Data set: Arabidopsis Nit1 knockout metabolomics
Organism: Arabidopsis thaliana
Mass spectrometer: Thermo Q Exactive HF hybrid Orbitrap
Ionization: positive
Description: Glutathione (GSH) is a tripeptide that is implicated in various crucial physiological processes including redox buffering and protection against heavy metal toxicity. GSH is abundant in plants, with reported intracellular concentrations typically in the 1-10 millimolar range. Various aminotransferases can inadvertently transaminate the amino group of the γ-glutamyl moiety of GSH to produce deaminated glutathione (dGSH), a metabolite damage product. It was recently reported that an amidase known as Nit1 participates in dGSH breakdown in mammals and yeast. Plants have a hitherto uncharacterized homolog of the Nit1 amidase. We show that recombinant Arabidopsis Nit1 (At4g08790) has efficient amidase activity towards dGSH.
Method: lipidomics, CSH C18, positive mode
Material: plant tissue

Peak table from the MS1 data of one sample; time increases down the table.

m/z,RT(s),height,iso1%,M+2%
232.8806,215,7.1e5,-,-
788.5471,215,6.8e5,66,-
393.2909,215,5.9e5,-,-
830.5916,216,4.2e6,57,-
448.4001,216,2.4e6,21,-
431.3735,216,1.4e6,29,-
160.0759,216,1.4e6,-,-
494.3848,216,1.1e6,29,-
159.0305,216,7.4e5,-,-
700.4927,216,5.7e5,-,-
214.1056,216,5.2e5,-,-
187.0577,216,5.1e5,-,-
812.5055,216,1.6e6,-,-
590.3391,216,6.6e5,86,-
473.3186,216,1.2e6,40,-
597.4135,217,3.6e6,45,10
301.1413,217,2.6e6,18,-
592.4581,217,2.4e6,37,9
395.3678,217,2.3e6,34,-
413.2667,217,2.0e6,30,-
819.4877,217,1.2e6,41,-
366.2644,217,9.1e5,-,-
776.5236,217,7.4e5,52,-
437.3463,217,7.2e5,18,-
840.5478,217,3.5e6,53,-
784.5136,217,2.5e6,48,11
595.4730,217,1.4e6,40,-
796.5477,217,1.2e6,48,-
789.4689,217,1.1e6,49,-
1171.8376,217,9.2e5,78,-
567.4207,217,7.9e5,-,-
864.5368,217,6.7e5,54,-
756.5543,217,5.4e5,55,-
842.5553,218,4.1e6,50,14
806.5081,218,3.8e6,48,13
694.5032,218,1.6e6,40,-
811.4637,218,9.8e5,44,17
463.3790,218,8.0e5,-,-
324.2174,218,3.2e6,22,-
708.4611,218,1.9e6,41,15
826.5971,218,1.3e6,51,11
617.4428,218,8.7e5,34,-
533.3848,218,8.2e5,-,-
732.4822,218,8.0e5,33,-
657.4349,218,7.3e5,28,-
856.6078,218,6.0e5,57,-
543.4418,218,5.7e5,-,-
422.8069,218,5.4e5,41,-
214.0778,219,1.3e6,-,-
430.8048,219,7.6e5,44,-
420.7736,219,5.6e5,50,-
762.5166,219,3.6e6,48,-
680.5111,219,5.6e5,48,-
545.4574,220,2.4e6,39,-
822.5141,220,1.7e6,52,-
827.4698,220,1.3e6,46,-
805.4877,220,1.0e6,-,-
688.4924,220,8.6e5,55,-
794.5330,220,5.6e5,58,-
804.5403,220,5.4e5,41,-
788.5446,220,4.4e6,44,-
772.5497,220,4.4e6,45,-
950.6365,220,2.8e6,64,16
832.5263,220,2.3e6,65,13
776.5244,220,1.3e6,56,-
770.5344,220,1.0e6,43,-
810.5253,220,8.8e5,43,-
479.3738,220,6.6e5,32,-
837.4803,220,6.0e5,40,-
394.7764,220,5.2e5,77,-
383.3999,221,3.9e6,23,-
697.6596,221,1.8e6,54,-
571.4368,221,1.4e6,38,-
382.3796,221,1.3e6,26,-
321.3154,221,1.2e6,24,-
355.3684,221,1.1e6,20,-
156.1134,221,9.0e5,-,-
398.3745,221,7.9e5,14,-
476.3295,221,6.9e5,-,-
820.5499,221,4.0e6,48,20
410.7784,221,2.8e6,56,-
236.1679,221,1.9e6,-,-
571.4726,221,1.5e6,40,-
848.5296,221,1.2e6,55,12
800.5439,221,1.0e6,52,-
831.5016,221,5.6e5,-,-
853.4853,221,5.5e5,84,-
432.3840,221,5.3e5,-,-
845.5033,222,3.2e6,46,14
425.8018,222,2.5e6,60,-
589.4833,222,2.4e6,34,-
395.3676,222,2.3e6,31,-
840.5469,222,2.2e6,48,-
786.5748,222,2.0e6,49,-
957.5558,222,1.8e6,54,15
798.5651,222,1.4e6,53,-
131.1625,222,1.0e6,-,-
796.5469,222,9.5e5,40,-
952.6004,222,8.2e5,60,-
834.5510,222,7.7e5,40,33
